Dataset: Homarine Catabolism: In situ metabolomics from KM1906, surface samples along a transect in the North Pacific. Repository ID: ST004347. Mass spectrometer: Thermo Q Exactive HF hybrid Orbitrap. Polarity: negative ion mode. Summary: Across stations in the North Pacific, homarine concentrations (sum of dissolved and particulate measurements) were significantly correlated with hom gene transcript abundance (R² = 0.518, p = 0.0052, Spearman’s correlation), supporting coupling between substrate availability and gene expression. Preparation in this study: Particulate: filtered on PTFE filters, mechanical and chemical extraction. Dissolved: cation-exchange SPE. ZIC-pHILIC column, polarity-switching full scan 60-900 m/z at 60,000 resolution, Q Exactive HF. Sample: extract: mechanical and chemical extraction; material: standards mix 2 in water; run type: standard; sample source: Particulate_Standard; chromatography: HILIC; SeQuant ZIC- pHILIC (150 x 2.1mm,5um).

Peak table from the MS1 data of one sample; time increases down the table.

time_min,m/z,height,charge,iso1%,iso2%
4.32,500.977,2.2e5,-,-,-
4.32,111.936,9.5e4,-,-,-
4.34,270.812,5.7e4,-,-,-
4.35,171.102,8.1e4,-,-,-
4.37,91.029,3.8e5,-,-,-
4.37,92.024,3.6e5,-,-,-
4.37,145.051,3.4e5,-,-,-
4.37,132.056,2.8e5,-,-,-
4.37,82.040,2.8e5,-,-,-
4.37,61.017,2.8e5,-,-,-
4.37,65.997,2.1e5,-,-,-
4.37,120.056,1.9e5,-,-,-
4.37,68.013,1.7e5,-,-,-
4.37,82.029,1.7e5,-,-,-
4.37,81.045,1.4e5,-,-,-
4.37,212.236,1.2e5,-,-,-
4.37,146.965,8.7e4,-,-,-
4.38,61.001,2.7e5,-,-,-
4.38,136.033,1.1e5,-,-,-
4.38,63.991,1.1e5,-,-,-
4.40,114.935,2.7e5,-,-,-
4.40,61.001,2.1e5,-,-,-
4.40,250.995,1.3e5,-,-,-
4.40,227.098,1.2e5,-,-,-
4.40,167.016,9.6e4,-,-,-
4.41,211.882,9.3e4,-,-,-
4.43,248.080,7.9e4,-,-,-
4.44,201.112,7.5e4,-,-,-
4.44,333.043,6.1e4,-,-,-
4.44,185.154,5.8e4,-,-,-
4.47,215.837,3.0e5,-,-,-
4.47,174.055,1.7e5,-,-,-
4.47,350.072,9.2e4,-,-,-
4.47,169.097,8.3e4,-,-,-
4.47,474.286,8.1e4,-,-,-
4.47,151.039,7.2e4,-,-,-
4.47,265.157,7.0e4,-,-,-
4.47,124.006,6.8e4,-,-,-
4.49,114.935,2.5e5,-,-,-
4.49,123.027,1.8e5,-,-,-
